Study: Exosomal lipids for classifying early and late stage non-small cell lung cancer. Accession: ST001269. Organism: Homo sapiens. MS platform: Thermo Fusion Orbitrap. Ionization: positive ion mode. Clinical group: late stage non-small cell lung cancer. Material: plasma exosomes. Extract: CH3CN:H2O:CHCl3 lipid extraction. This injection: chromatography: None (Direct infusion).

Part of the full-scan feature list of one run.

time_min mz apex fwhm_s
2.85 685.436 8.0e5 156
2.85 316.212 8.0e5 162
2.85 848.770 7.8e5 156
2.85 564.359 6.9e5 65
2.85 529.399 6.3e5 162
2.85 764.574 5.9e5 43
2.85 780.551 5.4e5 156
2.85 279.093 4.4e5 156
2.85 900.801 4.3e5 54
2.85 736.543 4.0e5 65
2.85 522.597 3.7e5 156
2.85 829.799 3.7e5 156
2.85 604.354 3.7e5 59
2.85 807.573 3.6e5 156
2.85 898.786 3.4e5 156
2.85 750.559 3.3e5 43
2.85 608.385 3.2e5 59
2.85 813.684 3.2e5 156
2.85 787.669 3.0e5 156
2.85 756.554 2.9e5 156
2.85 640.603 2.9e5 156
2.85 695.574 2.8e5 162
2.85 648.380 2.7e5 59
2.85 834.601 2.7e5 156
2.85 681.637 2.7e5 156
2.85 881.757 2.6e5 27
2.85 1000.788 2.5e5 65
2.85 565.567 2.5e5 162
2.85 851.789 2.5e5 156
2.85 673.589 2.4e5 162
2.85 778.590 2.4e5 43
2.85 1194.818 2.1e5 156
2.85 173.448 1.9e5 32
2.85 815.700 1.9e5 86
2.85 608.473 1.6e5 54
2.85 822.755 1.5e5 156
2.85 652.412 1.5e5 59
2.85 700.484 1.1e5 38
2.85 332.316 1.0e5 102
2.85 696.526 9.9e4 43
2.85 238.144 9.8e4 113
2.85 403.233 9.1e4 156
2.85 736.433 9.0e4 27
2.85 584.473 8.9e4 38
2.85 271.319 8.7e4 108
2.85 744.510 7.5e4 59
2.85 438.377 7.5e4 32
2.85 257.247 7.2e4 91
2.85 359.204 7.1e4 27
2.85 384.217 6.5e4 48
2.94 432.280 2.1e6 59
2.94 315.253 1.2e6 162
2.94 496.340 6.1e5 156
2.94 560.328 4.6e5 59
2.94 472.275 3.5e5 48
2.94 694.496 2.7e5 59
2.94 704.578 2.6e5 156
2.94 411.431 2.4e5 59
2.94 768.590 2.0e5 156
2.94 896.770 1.8e5 156
2.94 217.084 1.5e5 70
2.94 796.621 1.2e5 145
2.94 360.238 9.4e4 135
2.94 678.618 9.2e4 86
2.94 433.331 8.9e4 162
2.94 648.577 8.1e4 91
3.03 336.326 4.0e5 156
3.03 517.305 1.0e5 65
3.03 197.117 8.9e4 22
3.03 570.458 7.1e4 27
3.12 321.315 2.6e5 156
3.12 203.143 2.1e5 60
3.12 358.308 7.2e4 48
3.30 202.078 6.7e6 167
3.30 203.086 8.9e5 167
3.49 219.080 4.9e2 47
3.49 216.076 4.5e2 47
3.49 201.065 3.5e2 41
3.59 204.089 1.3e4 47
3.59 1214.485 8.9e2 29
3.59 202.068 3.3e2 47
3.59 201.082 2.9e2 47
3.68 202.078 6.1e5 35
3.68 201.070 2.0e3 53
3.78 202.079 3.3e3 53
3.78 215.073 1.9e3 53
3.78 202.080 1.5e3 47
3.78 205.101 1.2e3 53
3.88 203.085 6.9e4 35
3.88 202.076 2.5e3 35
3.88 205.088 6.3e2 47
3.88 345.506 5.7e2 47
3.88 206.105 3.1e2 29
3.98 190.065 9.9e2 47
3.98 202.047 6.9e2 23
3.98 202.084 4.3e2 47
3.98 202.086 3.1e2 35
3.98 1170.541 3.0e2 41
4.08 205.097 1.5e3 53
4.08 192.093 1.3e3 53
